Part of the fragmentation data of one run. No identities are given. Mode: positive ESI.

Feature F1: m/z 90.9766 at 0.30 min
#mass/charge height
77.9694 7
79.0180 24
81.0331 6
90.9767 100

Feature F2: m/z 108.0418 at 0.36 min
#mass/charge height
80.0496 52
81.0449 64
93.0571 7
99.0552 5
108.0421 100

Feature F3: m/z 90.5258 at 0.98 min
#mass/charge height
79.0181 100
88.0232 45

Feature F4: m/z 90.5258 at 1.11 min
#mass/charge height
79.0180 100
88.0232 42

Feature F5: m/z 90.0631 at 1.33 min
#mass/charge height
79.0181 100
88.0232 55
90.0631 13

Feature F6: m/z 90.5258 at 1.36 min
#mass/charge height
79.0180 100
88.0232 31

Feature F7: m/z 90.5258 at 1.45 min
#mass/charge height
79.0180 100
88.0232 43

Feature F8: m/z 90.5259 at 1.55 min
#mass/charge height
79.0181 100
88.0232 53

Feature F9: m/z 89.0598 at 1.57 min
#mass/charge height
87.0042 100
89.0597 40

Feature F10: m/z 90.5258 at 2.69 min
#mass/charge height
79.0180 100
88.0232 26

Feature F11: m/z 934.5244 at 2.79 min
#mass/charge height
86.0965 4
98.0599 4
126.0548 5
157.0975 4
183.1492 19
185.0918 11
195.1128 5
207.0976 5
268.1289 6
282.1443 6
304.1496 17
401.2032 100
421.2436 5
611.3398 8

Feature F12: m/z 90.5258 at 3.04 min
#mass/charge height
76.5151 10
79.0181 100
88.0233 43
90.5259 5

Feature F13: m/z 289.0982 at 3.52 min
#mass/charge height
159.0205 11
185.0513 6
203.0619 10
219.0569 100
289.0984 4

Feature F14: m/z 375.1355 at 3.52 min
#mass/charge height
87.0441 19
113.0597 100
185.0513 10
203.0618 25
219.0571 18
271.0885 6
289.0980 4
375.1360 20

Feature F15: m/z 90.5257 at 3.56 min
#mass/charge height
78.0023 11
79.0180 100
88.0231 65

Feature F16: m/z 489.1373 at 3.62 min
#mass/charge height
145.0647 16
269.0723 100
471.1272 12
489.1377 22

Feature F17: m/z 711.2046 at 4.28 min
#mass/charge height
107.0492 7
135.0803 39
154.0776 9
209.1174 6
274.9815 10
369.0233 100
711.2063 49

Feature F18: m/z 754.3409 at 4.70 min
#mass/charge height
123.1168 12
219.0571 35
369.1615 100

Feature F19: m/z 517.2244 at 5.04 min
#mass/charge height
113.0597 100
135.0800 6
136.0834 6
143.0700 32
144.0736 33
145.0754 20
173.0963 6
174.1000 7
358.9635 4

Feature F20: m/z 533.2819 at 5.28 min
#mass/charge height
87.0442 5
113.0596 58
114.0630 17
131.0492 6
132.0521 5
133.0647 4
135.0440 54
136.0473 39
137.0493 16
138.0517 5
143.0703 85
144.0736 54
145.0749 31
146.0782 8
173.0961 90
174.0994 100
175.1024 42
176.1049 13
277.1430 9
278.1465 21
279.1490 21
280.1512 10

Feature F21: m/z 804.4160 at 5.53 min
#mass/charge height
113.0597 100
115.0753 6
135.0804 8
143.0703 30
173.0962 38
191.1067 6
209.1172 9
259.1329 5
277.1433 4

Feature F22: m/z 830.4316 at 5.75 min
#mass/charge height
95.0855 8
113.0596 100
123.0803 12
143.0702 28
151.0753 5
173.0960 11
191.1064 5

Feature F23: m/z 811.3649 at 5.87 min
#mass/charge height
89.0597 8
113.0596 20
114.0634 3
170.9108 2
184.0734 33
215.1066 18
221.1055 2
328.2628 2
331.8751 2
342.3753 2
357.0733 2
366.3620 2
533.7683 2
580.9030 2
597.1590 2
621.3469 2
811.3656 100

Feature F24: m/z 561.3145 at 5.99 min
#mass/charge height
113.0596 100
114.0630 47
115.0644 17

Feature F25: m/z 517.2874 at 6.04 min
#mass/charge height
113.0596 100
114.0630 53
115.0645 23
115.0751 4
116.0673 5

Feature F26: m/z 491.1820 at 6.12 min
#mass/charge height
95.0853 2
113.0592 3
148.0758 13
211.0941 53
240.1376 3
373.1898 10
473.3596 5
491.1784 100

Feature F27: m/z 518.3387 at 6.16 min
#mass/charge height
89.0420 17
113.0596 100
161.0631 29
247.1326 5
319.1091 6
375.1719 15
431.2343 7
487.2971 5

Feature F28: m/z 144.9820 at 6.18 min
#mass/charge height
100.1120 19
103.9555 14
121.9661 100
144.9821 8

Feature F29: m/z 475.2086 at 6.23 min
#mass/charge height
251.0466 12
281.2469 3
307.1087 10
362.1473 1
363.1720 13
419.2342 2
475.2090 100

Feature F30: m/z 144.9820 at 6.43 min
#mass/charge height
100.1120 16
103.9555 13
121.9661 100
144.9821 8

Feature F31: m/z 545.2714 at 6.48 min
#mass/charge height
113.0597 12
228.1951 7
527.4670 12
545.2681 100

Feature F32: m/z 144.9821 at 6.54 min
#mass/charge height
100.1120 16
103.9555 14
121.9661 100
144.9821 8

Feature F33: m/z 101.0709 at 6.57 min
#mass/charge height
76.0103 2
101.0710 100

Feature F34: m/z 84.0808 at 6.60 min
#mass/charge height
84.0445 81
84.0559 31
84.0809 100
84.1807 3

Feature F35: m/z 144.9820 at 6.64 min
#mass/charge height
100.1120 13
103.9555 13
121.9661 100
144.9821 8

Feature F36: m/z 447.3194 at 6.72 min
#mass/charge height
164.0706 17
165.0742 22
166.0762 13
167.0785 4
276.1956 29
277.1989 79
278.2017 100
279.2044 74
447.3189 68

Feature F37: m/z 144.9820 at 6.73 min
#mass/charge height
100.1121 13
103.9555 13
121.9661 100
144.9821 8

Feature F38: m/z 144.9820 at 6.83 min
#mass/charge height
100.1120 14
103.9555 14
121.9661 100
144.9821 7

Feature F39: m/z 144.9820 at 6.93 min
#mass/charge height
100.1120 16
103.9555 14
121.9661 100
144.9821 8

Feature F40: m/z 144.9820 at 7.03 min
#mass/charge height
100.1120 19
103.9555 14
121.9661 100
144.9820 8

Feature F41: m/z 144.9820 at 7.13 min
#mass/charge height
100.1121 17
103.9555 13
121.9661 100
144.9821 9

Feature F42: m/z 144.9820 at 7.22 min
#mass/charge height
100.1120 15
103.9555 13
121.9661 100
144.9821 9

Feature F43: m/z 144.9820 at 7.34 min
#mass/charge height
100.1120 18
103.9555 14
121.9661 100
144.9821 9

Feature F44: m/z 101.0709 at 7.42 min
#mass/charge height
101.0347 3
101.0710 100
101.1070 3
101.1155 10

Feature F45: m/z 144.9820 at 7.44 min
#mass/charge height
100.1121 25
103.9555 14
121.9661 100
144.9821 8

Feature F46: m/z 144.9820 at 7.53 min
#mass/charge height
100.1120 42
103.9556 12
121.9661 100
144.9822 9

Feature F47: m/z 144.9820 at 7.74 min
#mass/charge height
100.1121 17
103.9556 12
121.9662 100
144.9824 8

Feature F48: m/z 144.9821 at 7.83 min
#mass/charge height
100.1122 12
103.9556 11
121.9662 100
144.9822 8

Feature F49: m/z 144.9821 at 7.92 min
#mass/charge height
100.1121 13
103.9555 13
121.9662 100
144.9822 10

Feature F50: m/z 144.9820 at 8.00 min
#mass/charge height
100.1121 15
103.9556 14
121.9662 100
144.9822 8

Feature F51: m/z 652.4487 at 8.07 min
#mass/charge height
327.0781 18
383.1405 32
439.2033 54
495.2658 100
551.3285 54
607.3909 44

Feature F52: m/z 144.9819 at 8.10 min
#mass/charge height
100.1121 17
103.9555 13
121.9661 100
144.9820 8

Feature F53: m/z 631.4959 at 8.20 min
#mass/charge height
306.1255 7
362.1881 14
418.2513 35
474.3134 100
530.3761 62
586.4383 63

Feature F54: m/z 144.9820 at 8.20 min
#mass/charge height
100.1121 16
103.9556 14
121.9662 100
144.9822 8

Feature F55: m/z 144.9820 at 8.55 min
#mass/charge height
100.1121 21
103.9556 14
121.9662 100
144.9820 9

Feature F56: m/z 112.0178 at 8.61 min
#mass/charge height
89.0020 100
98.0073 59

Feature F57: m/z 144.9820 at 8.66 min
#mass/charge height
100.1121 14
103.9556 14
121.9662 100
144.9824 9

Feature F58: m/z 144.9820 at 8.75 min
#mass/charge height
100.1120 25
103.9556 14
121.9662 100
144.9821 7

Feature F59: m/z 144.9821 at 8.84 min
#mass/charge height
100.1121 14
103.9556 12
121.9662 100
144.9822 9

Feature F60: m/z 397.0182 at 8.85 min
#mass/charge height
154.0777 46
196.9343 5
214.9454 10
272.9655 9
274.9814 25
353.0288 10
369.0235 100
397.0183 67

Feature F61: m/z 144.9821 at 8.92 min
#mass/charge height
100.1121 15
103.9556 12
121.9662 100
144.9822 8

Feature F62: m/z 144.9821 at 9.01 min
#mass/charge height
100.1121 12
103.9556 13
121.9662 100
144.9822 9

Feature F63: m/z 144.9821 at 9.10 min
#mass/charge height
100.1121 12
103.9556 14
121.9662 100
144.9822 8

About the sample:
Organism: Homo sapiens
Acquired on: Q Exactive
This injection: extract: methanol-water (1:1); material: tooth powder; method: C18 reverse phase, ESI positive, Q Exactive; clinical group: no disease reported
Title: phase2 1000 teeth
